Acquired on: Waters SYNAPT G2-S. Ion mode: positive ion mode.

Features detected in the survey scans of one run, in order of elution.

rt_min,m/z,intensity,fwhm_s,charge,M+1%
10.10,842.5384,3.7e3,38,-,-
10.10,758.4926,3.4e3,79,-,-
10.10,805.5086,3.1e3,63,-,-
10.16,849.5451,6.0e3,47,-,-
10.16,775.4972,4.8e3,70,-,-
10.16,836.5388,3.6e3,84,2,57
10.16,810.0250,3.0e3,46,-,-
10.16,844.5427,2.9e3,76,-,-
10.16,829.5428,2.6e3,16,-,-
10.16,702.4514,2.5e3,26,-,-
10.16,787.1042,2.5e3,34,-,-
10.16,793.1048,2.3e3,29,-,-
10.16,789.0009,2.0e3,24,-,-
10.24,780.5506,7.9e5,17,1,42
10.24,796.5239,1.6e5,17,1,44
10.24,721.4763,1.9e4,21,1,43
10.24,703.5735,7.8e3,33,1,45
10.24,737.4562,5.3e3,36,-,-
10.24,799.0117,2.1e3,33,-,-
10.30,725.5555,5.0e3,33,-,-
10.30,800.5235,4.1e3,38,-,-
10.30,841.5438,3.2e3,53,-,-
10.30,745.4872,2.6e3,104,-,-
10.30,786.3152,2.1e3,29,-,-
10.38,824.5325,5.1e3,55,-,-
10.38,789.5032,4.6e3,53,-,-
10.38,739.4852,4.4e3,46,-,-
10.38,753.4663,4.2e3,29,-,-
10.38,722.4608,4.0e3,63,-,-
10.38,714.4646,3.9e3,21,-,-
10.38,719.4600,3.5e3,33,-,-
10.38,806.5279,3.3e3,17,-,-
10.38,802.7717,2.9e3,26,-,-
10.38,769.8896,2.8e3,62,-,-
10.38,781.8918,2.7e3,33,-,-
10.38,723.9524,2.3e3,26,2,108
10.38,717.2582,2.2e3,36,-,-
10.38,769.9929,2.1e3,26,-,-
10.38,765.6963,2.0e3,21,-,-
10.44,848.5383,9.4e3,85,1,70
10.44,802.5251,5.8e3,29,-,-
10.44,707.4589,4.5e3,67,-,-
10.44,785.4877,4.4e3,24,-,-
10.44,803.5169,4.4e3,34,1,64
10.44,770.4933,4.3e3,24,-,-
10.44,832.5375,3.5e3,50,-,-
10.44,809.5304,3.5e3,62,-,-
10.44,794.5094,3.4e3,50,-,-
10.44,744.4647,3.3e3,21,-,-
10.44,816.5188,2.9e3,75,-,-
10.44,781.3004,2.9e3,21,-,-
10.44,797.7191,2.1e3,50,-,-
10.44,752.2815,2.0e3,29,-,-
10.52,756.4814,5.1e3,29,-,-
10.52,791.5181,5.0e3,50,-,-
10.52,748.4757,4.8e3,33,-,-
10.52,840.5435,4.7e3,26,-,-
10.52,813.5162,4.3e3,38,-,-
10.52,747.4855,4.1e3,54,-,-
10.52,788.5073,4.0e3,50,-,-
10.52,729.4654,3.8e3,74,-,-
10.52,690.4425,3.5e3,62,-,-
10.52,689.4397,3.3e3,46,-,-
10.52,755.4758,3.3e3,74,-,-
10.52,711.4479,3.2e3,29,-,-
10.52,767.6753,3.1e3,34,-,-
10.52,780.1079,3.1e3,58,1,79
10.52,780.3153,3.1e3,45,-,-
10.52,797.4911,3.0e3,71,-,-
10.52,743.0761,3.0e3,74,-,-
10.52,768.3034,2.8e3,70,-,-
10.52,763.8850,2.7e3,29,-,-
10.52,773.6826,2.7e3,21,-,-
10.52,828.0379,2.7e3,24,-,-
10.52,735.6596,2.7e3,53,-,-
10.52,794.5232,2.6e3,66,-,-
10.52,808.2968,2.6e3,33,-,-
10.52,730.4812,2.5e3,79,-,-
10.52,828.2894,2.4e3,17,-,-
10.52,750.8870,2.1e3,24,-,-
10.52,759.4687,2.1e3,33,-,-
10.52,726.6505,2.0e3,50,-,-
10.52,825.9213,2.0e3,46,-,-
10.58,734.4686,6.1e3,54,1,65
10.58,738.4581,5.9e3,34,-,-
10.58,759.4820,5.5e3,50,1,64
10.58,811.5131,5.3e3,25,-,-
10.58,709.4419,5.1e3,29,-,-
10.58,717.4557,5.0e3,38,-,-
10.58,822.5182,4.7e3,34,-,-
10.58,742.4741,4.7e3,43,-,-
10.58,726.4609,4.6e3,29,-,-
10.58,762.4961,4.4e3,87,-,-
10.58,737.4683,4.3e3,33,-,-
10.58,782.4915,4.1e3,67,1,76
10.58,696.4482,4.0e3,21,-,-
10.58,753.4905,3.9e3,34,-,-
10.58,705.4511,3.8e3,87,-,-
10.58,752.4744,3.7e3,75,-,-
10.58,731.4730,3.5e3,46,-,-
